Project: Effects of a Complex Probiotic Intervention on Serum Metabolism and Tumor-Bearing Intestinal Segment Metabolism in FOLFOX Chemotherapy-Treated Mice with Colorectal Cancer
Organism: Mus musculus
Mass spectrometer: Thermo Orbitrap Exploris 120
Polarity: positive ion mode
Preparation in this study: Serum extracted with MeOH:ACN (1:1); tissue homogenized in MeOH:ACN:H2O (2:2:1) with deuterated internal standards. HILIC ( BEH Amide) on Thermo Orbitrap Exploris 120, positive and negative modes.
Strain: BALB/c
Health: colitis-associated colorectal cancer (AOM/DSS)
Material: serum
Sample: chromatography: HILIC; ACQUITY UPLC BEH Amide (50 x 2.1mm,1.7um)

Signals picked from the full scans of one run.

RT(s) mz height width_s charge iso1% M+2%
207 176.128 8.0e5 4 - - -
207 103.039 6.8e5 3 - - -
207 163.110 6.6e5 3 - - -
207 738.811 6.3e5 4 - - -
207 118.061 6.2e5 2 - - -
207 822.793 6.2e5 3 1 18 -
207 125.021 4.6e5 3 - - -
207 319.895 4.6e5 8 - - -
207 632.847 4.5e5 4 1 13 -
207 990.759 4.0e5 4 1 33 -
207 266.097 3.3e5 3 - - -
207 968.777 3.2e5 4 - - -
207 1074.741 3.0e5 4 - - -
207 1052.760 3.0e5 3 - - -
207 833.785 2.5e5 4 - - -
207 864.785 2.3e5 4 - - -
207 1158.725 2.2e5 3 - - -
207 948.766 2.2e5 4 - - -
207 1136.743 2.1e5 4 1 37 -
207 749.801 2.1e5 3 - - -
207 1032.749 2.0e5 3 - - -
207 811.802 2.0e5 3 - - -
207 895.785 2.0e5 3 - - -
207 1001.749 2.0e5 3 - - -
207 853.793 1.9e5 3 - - -
207 917.767 1.9e5 4 - - -
207 1043.740 1.9e5 3 - - -
207 1096.723 1.9e5 3 - - -
207 769.811 1.8e5 3 - - -
207 1085.733 1.7e5 3 - - -
207 441.891 1.5e5 5 - - -
207 85.028 1.5e5 3 - - -
207 937.775 1.4e5 3 - - -
207 823.295 1.4e5 3 2 81 -
207 247.004 1.2e5 5 - - -
207 727.820 1.1e5 3 - - -
207 507.862 1.1e5 5 - - -
207 885.790 1.1e5 3 - - -
207 1180.704 1.1e5 3 - - -
207 396.848 9.8e4 8 - - -
207 980.267 9.1e4 3 - - -
208 425.859 2.9e5 7 - - -
208 358.892 2.9e5 5 - - -
208 465.852 1.9e5 5 - - -
208 531.825 1.7e5 5 - - -
208 356.856 1.6e5 9 - - -
208 302.974 1.5e5 6 - - -
208 160.133 1.2e5 3 - - -
208 332.895 1.1e5 5 - - -
208 368.946 7.3e4 4 - - -
209 203.139 4.2e5 3 - - -
209 359.888 3.8e5 6 - - -
209 1021.760 8.9e4 3 - - -
209 783.775 7.7e4 4 - - -
209 438.859 5.9e4 5 - - -
209 482.405 5.3e4 16 - - -
209 290.884 1.9e5 8 - - -
209 347.150 1.0e5 18 - - -
209 685.203 1.0e5 5 - - -
209 275.277 7.9e4 15 - - -
210 198.124 1.5e5 16 - - -
210 204.134 1.1e5 12 - - -
210 290.269 7.5e4 16 - - -
211 116.082 3.0e6 6 1 5 -
211 144.102 2.2e6 3 - - -
211 288.075 1.6e6 3 - - -
211 99.055 1.1e6 7 1 4 -
211 310.057 1.0e6 3 - - -
211 76.076 9.6e5 15 - - -
211 130.097 9.5e5 15 1 6 -
211 332.039 6.7e5 3 - - -
211 270.064 4.2e5 3 - - -
211 246.134 1.8e5 72 - - -
211 147.090 1.7e5 2 - - -
211 204.123 1.7e5 20 - - -
211 125.082 1.6e5 16 - - -
211 188.176 1.4e5 40 - - -
211 330.191 1.4e5 2 - - -
211 173.128 1.1e5 3 - - -
211 109.076 9.3e4 10 - - -
211 123.055 9.0e4 15 - - -
211 344.207 6.8e4 3 - - -
211 184.920 6.5e4 11 - - -
211 158.165 6.4e4 15 - - -
211 78.956 5.6e4 14 - - -
211 173.078 5.6e4 8 - - -
211 111.055 3.2e5 15 - - -
211 190.098 1.7e5 38 - - -
211 75.055 1.3e5 11 - - -
211 273.181 1.1e5 3 - - -
211 203.053 9.5e4 10 - - -
211 187.108 8.6e4 5 - - -
211 188.128 6.4e4 9 - - -
212 365.105 6.3e5 3 - - -
212 175.108 4.6e5 9 1 7 -
212 70.065 3.1e5 15 - - -
212 143.082 2.9e5 8 - - -
212 197.090 2.1e5 6 - - -
212 71.060 1.8e5 7 - - -
212 261.144 1.5e5 5 - - -
212 85.076 1.3e5 25 - - -
212 99.092 1.0e5 18 - - -
212 259.092 9.9e4 6 - - -
212 157.097 8.3e4 5 - - -
212 199.119 6.7e4 5 - - -
213 173.103 1.4e5 14 - - -
213 124.087 1.1e5 6 - - -
213 168.077 7.0e4 14 - - -
213 142.086 6.3e4 13 - - -
213 141.066 6.0e4 13 - - -
214 156.102 4.3e5 3 - - -
214 367.143 3.9e5 3 - - -
214 143.118 2.9e5 6 - - -
214 132.066 2.9e5 15 - - -
214 143.093 2.4e5 13 - - -
214 278.076 2.1e5 11 - - -
214 158.013 1.5e5 86 - - -
214 180.102 1.0e5 5 - - -
214 266.173 9.4e4 14 - - -
215 281.150 9.7e5 3 1 13 -
215 256.094 8.2e5 8 1 10 -
215 74.096 7.7e5 17 1 6 -
215 190.144 2.7e5 5 - - -
215 188.082 2.3e5 15 - - -
215 302.087 2.3e5 3 - - -
215 406.132 1.8e5 3 - - -
215 250.178 1.8e5 15 - - -
215 197.103 1.7e5 4 - - -
215 127.098 1.4e5 14 - - -
215 231.145 1.4e5 4 - - -
215 255.098 1.3e5 12 - - -
215 429.210 1.2e5 15 1 21 -
215 81.045 9.2e4 15 - - -
215 155.045 7.5e4 14 - - -
215 316.188 6.9e4 13 - - -
215 114.055 2.4e5 13 - - -
215 181.029 1.9e5 82 - - -
215 173.071 1.9e5 39 - - -
215 121.079 1.9e5 6 - - -
215 98.071 1.2e5 15 - - -
215 141.077 9.7e4 14 - - -
215 194.102 9.6e4 4 - - -
215 114.077 8.3e4 13 - - -
215 363.145 6.2e4 14 - - -
216 263.077 2.3e6 3 - - -
216 160.108 1.4e6 3 - - -
216 117.066 7.5e5 7 1 8 -
216 122.076 5.5e5 6 - - -
216 279.051 4.4e5 3 - - -
216 170.025 3.3e5 4 - - -
216 88.022 3.2e5 5 - - -
216 120.011 2.8e5 4 - - -
216 149.042 2.7e5 3 - - -
216 74.006 1.8e5 3 - - -
216 102.066 1.6e5 12 - - -
216 185.999 1.4e5 4 - - -
216 215.139 1.3e5 5 - - -
216 103.050 1.1e5 13 - - -
216 192.102 9.4e4 4 - - -
216 164.029 8.4e4 14 - - -
216 200.103 8.2e4 3 - - -
216 198.112 7.8e4 5 - - -
216 102.001 7.5e4 3 - - -
216 202.180 6.9e4 16 - - -
216 184.108 6.6e4 11 - - -
216 113.071 5.3e4 14 - - -
217 95.060 4.0e5 9 - - -
217 204.003 1.8e5 3 - - -
217 165.051 1.3e5 88 - - -
218 93.082 2.7e6 4 - - -
218 92.098 2.2e6 4 - - -
218 104.071 8.2e5 5 - - -
218 330.191 2.7e5 2 - - -
218 87.044 2.3e5 3 - - -
218 86.060 2.1e5 5 - - -
218 109.102 1.6e5 3 - - -
218 157.083 9.4e4 13 - - -
218 202.071 5.7e4 8 - - -
219 203.114 1.0e6 5 - - -
219 276.155 5.9e5 2 - - -
219 145.109 3.0e5 13 - - -
219 216.134 3.0e5 4 - - -
219 76.039 9.2e4 10 - - -
219 209.129 8.6e4 4 - - -
219 89.071 7.6e4 14 - - -
219 182.092 5.7e4 14 - - -
219 241.155 2.2e6 3 1 13 -
219 84.044 1.3e6 3 - - -
219 174.087 1.3e6 7 1 7 -
219 283.084 7.1e5 3 - - -
219 281.150 5.0e5 4 - - -
219 231.170 4.8e5 3 - - -
219 244.075 4.3e5 3 - - -
219 261.102 2.5e5 2 - - -
219 184.133 2.5e5 5 - - -
219 189.123 2.3e5 4 - - -
219 220.106 2.1e5 3 - - -
219 128.082 2.0e5 14 - - -
219 299.058 1.6e5 2 - - -
219 302.160 1.5e5 4 - - -
219 157.061 1.5e5 7 - - -
219 217.155 1.3e5 3 - - -
219 131.082 1.1e5 13 - - -
219 145.097 9.9e4 6 - - -
219 193.064 7.1e4 5 - - -
219 289.176 7.0e4 4 - - -
219 196.069 5.5e4 9 - - -
220 318.191 2.0e6 3 1 15 -
220 120.066 1.6e6 11 1 5 -
220 166.053 7.6e5 8 1 6 4
220 132.113 2.8e5 5 - - -
220 115.087 1.8e5 6 - - -
220 106.086 1.1e5 14 - - -
220 197.140 1.1e5 15 - - -
220 257.161 8.6e4 5 - - -
220 108.056 7.5e4 14 - - -
220 145.061 7.0e4 6 - - -
220 98.060 6.9e4 6 - - -
220 163.050 6.6e4 13 - - -
220 226.180 5.6e4 13 - - -
220 102.128 5.4e4 14 - - -
221 171.113 2.1e5 4 - - -
221 122.081 1.9e5 13 - - -
221 147.068 1.6e5 5 - - -
221 166.086 1.2e5 13 - - -
221 147.083 1.2e5 5 - - -
221 295.025 8.5e4 5 - - -
221 137.107 8.2e4 14 - - -
221 125.107 7.8e4 15 - - -
221 165.066 7.1e4 14 - - -
221 205.118 6.3e4 4 - - -
221 288.253 5.5e4 12 - - -
222 262.129 5.8e5 3 - - -
222 297.144 4.0e5 3 - - -
222 188.035 2.4e5 6 - - -
222 133.097 1.3e5 6 - - -
222 379.008 9.1e4 5 - - -
222 186.149 8.6e4 6 - - -
222 281.048 6.9e4 9 - - -
222 338.342 5.6e4 16 - - -
222 96.044 5.5e4 14 - - -
222 84.044 2.5e6 4 1 5 -
222 191.040 1.4e6 5 1 5 -
222 176.128 1.1e6 4 - - -
222 185.032 8.2e5 5 - - -
222 101.071 6.1e5 6 - - -
222 102.055 4.3e5 12 - - -
222 151.048 3.9e5 5 - - -
222 152.032 3.6e5 5 - - -
222 359.125 3.4e5 5 - - -
222 182.081 2.6e5 3 - - -
222 174.149 2.4e5 3 - - -
222 148.074 2.4e5 5 - - -
222 253.015 2.4e5 5 - - -
222 430.162 1.6e5 5 - - -
222 213.022 1.5e5 5 - - -
222 375.099 1.2e5 5 - - -
222 276.196 1.1e5 13 - - -
222 288.087 1.1e5 8 - - -
222 318.987 1.1e5 5 - - -
222 207.014 1.0e5 4 - - -
222 134.081 1.0e5 6 - - -
222 188.103 1.0e5 6 - - -
222 146.082 9.3e4 15 - - -
222 273.043 8.8e4 5 - - -
222 167.022 8.7e4 5 - - -
222 214.130 8.2e4 3 - - -
222 195.123 8.0e4 12 - - -
222 91.050 7.9e4 12 - - -
222 381.073 7.9e4 4 - - -
222 203.139 7.6e4 3 - - -
222 150.058 7.1e4 14 - - -
222 213.123 7.0e4 10 - - -
222 96.056 6.5e4 13 - - -
222 314.160 5.6e4 5 - - -
222 189.135 5.4e4 6 - - -
223 316.175 7.1e5 3 1 13 -
223 359.092 3.5e5 3 - - -
223 190.119 3.4e5 24 - - -
223 214.107 3.2e5 4 - - -
223 113.082 1.4e5 9 - - -
223 228.196 1.3e5 13 - - -
223 444.069 9.9e4 3 - - -
223 298.000 7.4e4 5 - - -
223 158.154 7.0e4 15 - - -
223 200.023 5.3e4 15 - - -
224 132.102 1.4e6 3 - - -
224 118.086 9.2e5 23 - - -
224 360.202 6.0e5 2 - - -
224 140.002 4.7e5 40 - - -
224 172.133 2.0e5 5 - - -
224 205.086 1.1e5 35 - - -
225 464.117 3.3e5 4 - - -
225 101.060 2.5e5 3 - - -
225 161.130 2.5e5 3 - - -
225 198.974 2.3e5 3 - - -
225 638.148 1.8e5 3 - - -
225 302.073 1.7e5 3 - - -
225 421.132 1.7e5 4 - - -
225 611.186 1.3e5 4 - - -
225 540.447 6.9e4 26 - - -
225 780.283 2.4e6 3 - - -
225 705.246 2.3e6 3 1 25 -
225 404.131 2.2e6 3 1 17 -
225 125.000 1.9e6 3 - - -
225 483.187 1.9e6 3 - - -
225 384.066 1.6e6 3 1 11 -
225 521.182 1.6e6 3 - - -
225 386.120 1.5e6 3 1 26 -
225 530.187 1.1e6 3 - - -
225 579.683 1.0e6 3 - - -
225 283.110 9.8e5 3 - - -
225 261.605 9.2e5 3 - - -
225 501.197 9.1e5 3 - - -
225 240.099 7.4e5 3 - - -
225 619.196 7.2e5 3 - - -
225 559.177 6.1e5 3 - - -
225 124.997 5.6e5 3 - - -
225 492.669 5.5e5 3 - - -
225 426.112 5.3e5 3 - - -
225 383.069 5.2e5 3 - - -
225 344.073 4.5e5 3 - - -
225 71.072 4.1e5 3 - - -
225 385.124 3.8e5 3 - - -
225 86.097 3.7e5 4 - - -
225 98.985 3.7e5 3 - - -
225 420.101 3.5e5 3 - - -
225 86.095 3.5e5 3 - - -
225 98.982 3.2e5 3 - - -
225 90.034 3.0e5 3 - - -
225 368.109 3.0e5 3 - - -
225 273.095 2.4e5 3 - - -
225 684.203 2.2e5 4 - - -
225 130.045 2.1e5 6 - - -
225 758.567 2.0e5 5 - - -
225 318.077 1.9e5 3 - - -
225 71.073 1.9e5 3 - - -
225 166.063 1.8e5 3 - - -
225 689.325 1.7e5 3 - - -
225 735.163 1.6e5 3 - - -
225 70.023 1.3e5 3 - - -
226 622.173 2.2e6 3 1 19 -
226 189.123 1.7e6 3 - - -
226 521.143 1.7e6 3 - - -
226 539.156 7.8e5 3 - - -
226 403.135 4.9e5 3 - - -
226 360.124 4.5e5 5 - - -
226 440.061 4.1e5 4 - - -
226 225.100 4.0e5 3 - - -
226 533.122 2.0e5 4 - - -
226 236.993 1.9e5 3 - - -
226 342.114 1.7e5 3 - - -
226 467.120 1.5e5 4 - - -
226 686.202 8.8e4 6 - - -
227 266.076 1.2e6 3 - - -
227 432.222 9.2e5 5 1 22 -
227 473.142 7.9e5 3 - - -
227 188.992 6.3e5 4 - - -
227 282.050 6.3e5 4 - - -
227 400.196 5.9e5 4 - - -
227 416.117 4.1e5 6 - - -
227 365.069 4.0e5 5 - - -
227 590.145 2.9e5 3 - - -
227 280.066 2.6e5 6 - - -
227 434.128 2.4e5 4 - - -
227 407.117 1.8e5 4 - - -
227 227.081 1.5e5 4 - - -
227 570.458 9.7e4 11 - - -
227 286.151 8.1e5 3 - - -
227 173.103 9.1e4 12 - - -
227 98.975 7.4e4 20 - - -
227 145.108 7.4e4 4 - - -
227 614.484 5.9e4 45 - - -
227 207.014 5.7e4 10 - - -
228 169.058 2.0e6 7 1 5 -
228 120.066 1.5e6 15 - - -
228 106.050 6.1e5 13 - - -
228 302.160 5.1e5 3 - - -
228 185.032 4.9e5 9 - - -
228 175.108 4.4e5 4 1 12 -
228 113.082 1.9e5 19 - - -
228 147.084 1.9e5 5 - - -
228 188.082 1.3e5 8 - - -
228 95.060 1.1e5 12 - - -
228 198.124 9.2e4 82 - - -
228 130.056 8.4e4 3 - - -
228 347.150 8.4e4 20 - - -
228 177.025 8.3e4 15 - - -
228 125.082 7.8e4 10 - - -
228 212.101 7.6e4 5 - - -
228 85.048 7.6e4 9 - - -
228 188.103 7.3e4 5 - - -
228 165.066 6.5e4 44 - - -
228 130.055 6.5e4 6 - - -
228 128.082 6.2e4 19 - - -
228 158.165 6.0e4 19 - - -
228 146.093 5.7e4 8 - - -
228 121.966 5.6e4 51 - - -
228 167.022 5.5e4 8 - - -
228 142.035 5.4e4 21 - - -
